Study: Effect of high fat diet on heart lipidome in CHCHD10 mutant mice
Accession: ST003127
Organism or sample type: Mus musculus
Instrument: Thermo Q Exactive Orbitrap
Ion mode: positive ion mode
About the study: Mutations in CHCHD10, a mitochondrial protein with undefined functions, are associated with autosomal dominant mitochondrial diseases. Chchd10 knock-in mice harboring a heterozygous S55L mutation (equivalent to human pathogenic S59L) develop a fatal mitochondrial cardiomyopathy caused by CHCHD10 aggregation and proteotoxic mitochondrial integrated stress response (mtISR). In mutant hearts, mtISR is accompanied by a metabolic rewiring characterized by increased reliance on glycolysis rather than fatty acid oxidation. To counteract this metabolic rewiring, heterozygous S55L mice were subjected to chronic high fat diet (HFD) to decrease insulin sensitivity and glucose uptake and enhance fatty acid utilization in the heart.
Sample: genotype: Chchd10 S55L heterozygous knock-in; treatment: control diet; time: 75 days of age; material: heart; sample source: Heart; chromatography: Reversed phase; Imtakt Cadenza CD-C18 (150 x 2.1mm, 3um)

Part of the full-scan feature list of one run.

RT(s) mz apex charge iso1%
1484 993.8627 5.2e5 - -
1484 797.7401 4.8e5 - -
1484 844.7393 3.6e5 - -
1484 1018.8753 3.6e5 - -
1484 735.0606 3.4e5 - -
1484 1121.9956 3.0e5 - -
1484 728.6332 2.9e5 - -
1485 962.8512 2.0e6 1 76
1485 589.5547 1.2e6 1 60
1485 942.7946 5.8e5 - -
1485 896.8065 4.3e5 - -
1486 968.8589 1.9e6 1 84
1486 891.7773 1.0e6 1 75
1486 944.9006 6.0e5 1 89
1486 853.7252 4.3e5 - -
1486 526.4306 3.0e5 - -
1487 563.5389 2.7e6 1 46
1487 695.5725 2.0e6 1 57
1487 587.5387 1.6e6 1 59
1487 865.7604 1.5e6 1 70
1487 561.5230 1.4e6 1 48
1487 843.7781 9.4e5 1 65
1487 988.8679 8.0e5 - -
1487 839.7452 7.6e5 1 52
1487 817.7616 5.9e5 1 79
1489 808.7732 3.1e6 1 70
1489 673.5901 2.0e6 1 40
1489 951.7752 1.9e6 1 54
1489 1040.9573 1.3e6 1 78
1489 535.5077 1.1e6 - -
1489 538.5274 7.9e5 - -
1489 870.7968 5.4e5 - -
1489 676.9990 4.7e5 - -
1489 653.5496 3.9e5 - -
1490 1000.9242 4.8e6 1 70
1490 925.7596 2.8e6 1 60
1490 631.5647 2.7e6 1 49
1490 537.5230 1.1e6 - -
1490 994.7618 1.0e6 - -
1490 1026.9368 8.4e5 1 83
1490 994.8735 8.4e5 1 81
1490 663.9466 7.1e5 - -
1490 977.7853 6.1e5 - -
1490 1021.7804 4.9e5 - -
1490 1042.9092 4.1e5 - -
1491 905.7584 1.9e6 - -
1491 905.9277 1.7e6 - -
1491 785.5863 6.6e5 - -
1491 782.7568 5.6e5 - -
1491 989.8716 5.5e5 - -
1491 509.4920 4.7e5 - -
1491 898.8212 4.1e5 - -
1492 605.5495 5.1e6 1 49
1492 962.9076 4.6e6 1 68
1492 961.8180 2.3e6 1 43
1492 900.7506 6.2e5 - -
1493 948.8912 3.9e6 1 58
1493 579.5342 2.0e6 1 38
1493 551.5026 1.2e6 - -
1493 941.7914 7.2e5 - -
1493 1020.7800 6.7e5 - -
1493 968.7464 5.0e5 - -
1493 678.0002 2.9e5 - -
1493 835.7555 2.7e5 - -
1495 922.8754 1.1e6 - -
1495 895.8061 5.8e5 - -
1496 765.5771 6.3e5 - -
1496 1058.9970 6.2e5 1 50
1497 857.7556 1.8e6 1 42
1497 899.7436 1.2e6 - -
1497 936.8909 9.8e5 1 69
1497 879.7424 7.9e5 1 54
1497 995.7658 5.6e5 - -
1497 996.9309 3.8e5 - -
1497 613.5552 3.2e5 - -
1498 383.3665 8.4e5 - -
1498 704.6324 8.1e5 1 48
1498 848.8054 7.4e5 1 56
1498 988.8346 4.4e5 - -
1498 873.7296 2.6e5 - -
1500 786.5993 4.6e6 - -
1500 810.5992 3.7e6 1 49
1500 834.5998 3.5e6 1 44
1500 760.5830 2.7e6 - -
1500 784.5836 2.6e6 1 52
1500 758.5691 1.6e6 1 43
1500 748.5270 1.1e6 1 42
1500 766.5368 1.0e6 - -
1500 808.5837 1.0e6 1 55
1500 717.6352 7.7e5 - -
1500 734.5678 6.9e5 - -
1500 793.5567 6.8e5 - -
1500 769.5549 5.9e5 - -
1500 766.5762 5.4e5 - -
1500 822.7905 5.3e5 1 55
1500 716.5213 5.0e5 - -
1500 795.6279 4.9e5 - -
1500 874.8188 4.6e5 - -
1500 742.5367 4.1e5 - -
1500 759.6356 3.5e5 - -
1500 638.5713 3.3e5 - -
1500 745.5565 2.9e5 - -
1500 921.8232 2.8e5 - -
1500 844.7374 2.8e5 - -
1501 1008.8920 4.7e6 1 67
1501 372.3188 1.0e6 - -
1501 391.2839 1.0e6 - -
1501 388.3418 9.0e5 - -
1501 943.8062 8.5e5 1 59
1501 892.7823 5.3e5 - -
1501 868.8213 4.4e5 - -
1501 1022.9464 3.8e5 1 71
1501 386.3776 3.0e5 - -
1502 671.5726 4.5e6 1 48
1502 970.8769 2.8e6 1 68
1502 1034.9076 1.4e6 1 63
1502 917.7905 1.1e6 1 54
1502 839.7457 8.2e5 - -
1502 987.8317 8.0e5 - -
1502 949.8129 7.8e5 - -
1502 1017.9377 6.1e5 1 61
1502 649.5908 4.6e5 - -
1502 687.5457 4.5e5 - -
1502 856.7441 4.5e5 - -
1502 853.7249 3.8e5 - -
1502 384.3697 2.6e5 - -
1502 305.2470 2.6e5 - -
1503 692.6327 2.4e6 1 51
1503 897.7785 5.6e5 - -
1503 675.6068 4.8e5 1 43
1503 697.5883 4.3e5 1 51
1503 1060.9254 3.5e5 1 60
1503 1013.8509 3.3e5 - -
1503 695.0103 3.2e5 - -
1503 897.7279 3.0e5 - -
1504 867.8193 1.0e6 - -
1504 814.6291 3.4e5 - -
1504 662.7163 3.4e5 - -
1504 796.6298 3.0e5 - -
1504 397.3824 2.9e5 - -
1504 801.6839 2.8e5 - -
1504 625.5182 2.7e5 - -
1506 1090.9136 2.8e5 1 97
1507 787.6029 2.1e6 - -
1507 811.6024 1.6e6 - -
1507 893.7912 1.5e6 1 63
1507 761.5875 1.2e6 - -
1507 768.5526 1.1e6 - -
1507 792.5527 1.0e6 - -
1507 718.6483 8.1e5 1 56
1507 338.3414 5.4e5 - -
1507 794.5657 5.0e5 - -
1507 856.8106 3.3e5 1 53
1507 1121.9972 2.8e5 - -
1507 838.6295 2.7e5 - -
1508 867.7762 5.0e6 1 61
1508 845.7945 2.5e6 1 61
1508 788.6145 2.2e6 1 49
1508 946.9151 1.6e6 1 64
1508 990.8841 1.0e6 1 88
1508 996.8896 7.6e5 1 55
1508 871.8088 7.0e5 1 72
1508 744.5529 4.6e5 - -
1508 972.9318 4.1e5 1 85
1508 806.5679 3.4e5 - -
1508 570.4574 2.7e5 - -
1509 841.7606 3.3e6 1 67
1509 1028.9555 1.1e6 1 96
1509 979.8064 6.4e5 1 96
1509 904.8668 4.9e5 - -
1509 857.7351 4.1e5 - -
1509 659.5959 4.0e5 - -
1509 878.8517 3.5e5 1 56
1509 1016.8972 3.1e5 1 63
1509 1048.8109 3.1e5 - -
1509 794.7227 3.0e5 - -
1509 804.7793 2.7e5 1 57
1510 963.8325 3.9e6 1 49
1510 537.5232 3.7e6 1 35
1510 819.7784 2.0e6 1 56
1510 1042.9711 1.4e6 1 88
1510 920.8991 1.0e6 1 80
1510 1069.9912 2.9e5 - -
1510 392.2875 2.6e5 - -
1512 937.8168 5.3e6 1 52
1512 810.7893 3.7e6 1 60
1512 1016.9547 2.5e6 1 64
1512 1002.9402 1.5e6 1 64
1512 953.7909 9.1e5 1 66
1512 815.7448 7.9e5 1 58
1512 989.8491 7.9e5 - -
1512 1022.7949 3.9e5 1 64
1512 793.7617 3.6e5 - -
1512 606.5531 3.6e5 - -
1512 894.8840 2.8e5 - -
1513 911.8006 3.4e6 1 43
1513 964.8700 2.8e6 1 82
1513 990.9387 1.4e6 1 71
1513 976.9234 1.1e6 1 65
1513 633.5809 6.9e5 1 49
1513 969.8212 3.5e5 1 80
1513 1054.9725 2.8e5 - -
1513 566.5575 2.7e5 - -
1513 739.0558 2.6e5 - -
1514 949.8950 5.7e5 - -
1514 927.7753 5.0e5 1 65
1514 607.5649 4.0e5 - -
1514 579.5316 3.6e5 1 36
1514 996.7808 3.3e5 1 69
1515 940.8671 4.0e6 1 70
1515 1036.9230 1.1e6 1 84
1515 885.7856 7.9e5 1 57
1515 945.8215 5.8e5 1 50
1515 750.5593 4.2e5 - -
1515 664.9457 3.6e5 1 33
1515 964.9231 3.5e5 1 78
1516 914.8513 4.2e6 1 62
1516 1010.9081 2.4e6 1 88
1516 992.9007 9.0e5 - -
1516 919.8067 5.5e5 1 65
1516 738.0585 5.0e5 - -
1516 526.4314 3.5e5 - -
1516 550.6287 2.9e5 - -
1516 510.5605 2.9e5 - -
1516 501.4086 2.8e5 - -
1516 1062.9373 2.6e5 1 78
1518 972.8928 3.6e6 1 64
1518 1127.0602 2.4e6 1 86
1518 632.5282 6.6e5 - -
1518 850.8215 6.4e5 1 44
1518 876.8333 4.7e5 1 71
1518 999.9107 4.2e5 - -
1518 977.8439 3.7e5 - -
1518 482.4052 3.4e5 - -
1518 971.8376 3.2e5 1 70
1518 618.5128 3.2e5 - -
1518 415.2112 2.8e5 - -
1519 946.8774 5.4e6 1 65
1519 966.8833 2.8e6 1 69
1520 661.9519 5.2e5 - -
1520 660.9526 4.5e5 - -
1521 920.8619 2.9e6 1 66
1521 895.8505 6.0e5 1 43
1522 675.6771 2.5e6 1 51
1522 680.6325 8.6e5 1 47
1522 1026.9940 6.8e5 1 85
1524 942.8826 1.6e6 1 65
1524 668.6336 1.1e6 1 49
1524 662.9479 1.0e6 - -
1524 673.5885 4.5e5 1 63
1524 1056.9872 2.9e5 1 84
1524 386.3776 2.8e5 1 30
1525 737.0574 7.4e5 - -
1525 858.8266 7.0e5 1 60
1525 832.8105 7.0e5 1 59
1525 617.5861 4.4e5 1 54
1525 1071.0021 4.1e5 1 75
1525 806.7951 3.7e5 1 55
1525 873.8258 3.4e5 1 63
1526 916.8682 3.7e6 1 68
1526 1012.9238 1.7e6 1 73
1526 895.8077 1.1e6 1 65
1526 991.8649 1.0e6 1 52
1526 921.8227 7.4e5 1 37
1526 736.0616 4.7e5 - -
1526 1018.9150 3.3e5 1 77
1526 619.6020 3.3e5 1 44
1527 591.5706 2.1e6 1 46
1527 869.7922 1.5e6 1 62
1527 965.8486 1.4e6 1 53
1527 847.8097 5.1e5 1 62
1527 1030.9709 3.7e5 1 80
1527 974.9485 3.0e5 1 84
1529 565.5546 1.4e6 1 43
1529 1044.9870 6.4e5 1 79
1529 843.7768 5.1e5 1 57
1529 948.9316 4.4e5 1 70
1529 735.0623 3.3e5 - -
1530 838.8213 2.2e6 1 54
1530 993.9043 5.7e5 - -
1530 1018.9700 3.2e5 - -
1531 939.8315 6.8e5 1 46
1532 968.8993 1.4e6 1 67
1532 909.8664 1.4e6 1 52
1532 884.8429 3.5e5 1 83
1532 1193.1095 3.2e5 1 90
1533 1000.9241 7.2e5 1 71
1535 529.4401 3.3e5 - -
1536 994.9152 6.4e5 1 76
1536 1038.9389 5.7e5 1 72
1536 923.8824 5.4e5 1 49
1537 974.9089 1.7e6 1 60
1537 1178.0975 3.2e5 1 102
1537 878.8535 2.8e5 1 55
1538 948.8935 1.2e6 1 67
1541 970.9162 5.9e5 1 65
1542 886.8592 2.7e5 1 73
1543 918.8847 2.8e6 1 69
1543 1014.9413 1.5e6 1 73
1543 944.9006 1.3e6 1 74
1543 860.8427 6.2e5 1 65
1543 923.8396 5.2e5 1 62
1543 1040.9532 3.2e5 1 63
1545 834.8271 7.6e5 1 63
1546 619.6024 5.9e5 1 45
1546 993.8816 3.2e5 1 52
1546 808.8115 2.7e5 1 54
1547 988.9261 3.1e6 1 71
1547 892.8693 2.6e6 1 64
1547 897.8241 5.9e5 1 55
1548 593.5868 4.5e5 1 46
1549 962.9105 1.9e6 1 70
1549 866.8540 8.9e5 1 57
1551 937.8991 7.0e5 1 50
1551 515.4251 4.6e5 1 32
1551 996.9321 4.2e5 1 74
1554 950.9112 5.7e5 1 64
1556 1002.9412 4.1e5 1 70
1558 976.9257 4.4e5 1 72
1561 972.9328 4.1e5 1 73
1561 1042.9733 3.2e5 1 69
1562 888.8750 2.7e5 1 66
1563 946.9168 1.0e6 1 67
1563 862.8590 4.7e5 1 59
1564 1016.9574 6.4e5 1 72
1566 920.9008 8.0e5 1 69
1568 990.9419 4.9e5 1 72
1571 965.9308 2.9e5 1 43
1585 834.6007 5.7e5 1 52
1585 784.5853 5.6e5 1 48
1585 890.8903 3.7e5 1 59
1606 1125.0526 3.0e5 1 82
1630 1127.0683 2.8e5 1 78
1642 553.3901 4.9e5 1 35
1642 365.1056 3.8e5 - -
1644 902.8162 1.2e6 1 61
1644 900.8013 1.1e6 1 56
1644 881.7568 6.3e5 1 56
1644 907.7714 5.9e5 1 55
1644 905.7565 5.2e5 1 63
1644 879.7408 4.8e5 1 49
1644 872.7705 3.0e5 1 63
1644 447.9038 3.0e5 - -
1644 926.8157 2.6e5 1 71
1644 817.6111 2.6e5 1 52
1645 782.5686 2.0e6 1 48
1645 810.6000 2.0e6 1 53
1645 784.5843 1.7e6 1 49
1645 758.5690 1.7e6 1 46
1645 789.6190 1.2e6 - -
1645 806.5687 1.2e6 1 54
1645 808.5826 8.6e5 - -
1645 761.5879 7.9e5 - -
1645 498.9012 7.0e5 - -
1645 834.5993 6.6e5 1 53
1645 362.9261 5.6e5 - -
1645 768.5537 5.6e5 1 47
1645 393.2974 5.4e5 1 29
1645 792.5532 4.8e5 1 46
1645 832.5825 4.3e5 - -
1645 898.7860 4.3e5 1 54
1645 812.6556 3.8e5 - -
1645 634.8760 3.7e5 - -
1645 836.6155 3.7e5 - -
1645 838.8383 3.6e5 - -
1645 814.6304 3.5e5 - -
1645 744.5543 3.4e5 1 44
1645 794.5686 2.9e5 - -
1646 430.9136 7.8e5 - -
1646 566.8888 5.2e5 - -
1646 702.8636 4.9e5 - -
1646 497.4796 3.6e5 2 75
1646 770.8510 3.4e5 - -
1646 331.9887 3.2e5 3 75
1646 395.4105 2.7e5 - -
1647 608.8768 3.4e5 - -
1649 409.2711 3.2e5 1 24
1650 897.7297 1.3e6 1 57
1650 815.6953 1.2e6 1 36
1650 923.7444 1.1e6 1 67
1650 895.7141 1.0e6 1 68
1650 921.7291 8.6e5 1 86
1650 801.6813 7.7e5 - -
1650 871.7126 4.6e5 1 50
1650 869.6984 4.6e5 1 70
1650 776.5908 3.9e5 3 210
1650 919.7141 3.9e5 1 55
1650 853.7233 3.6e5 1 58
1650 776.7584 3.2e5 3 84
1651 808.5820 5.0e6 1 46
1651 744.5527 4.5e6 1 51
1651 876.7990 3.3e6 1 58
1651 902.8145 3.2e6 1 59
1651 748.5261 2.8e6 1 51
1651 759.6353 2.7e6 1 39
1651 874.7837 2.7e6 1 58
1651 900.7994 2.5e6 1 70
1651 772.5834 2.4e6 1 45
1651 787.6634 2.1e6 1 55
1651 766.5363 2.1e6 1 48
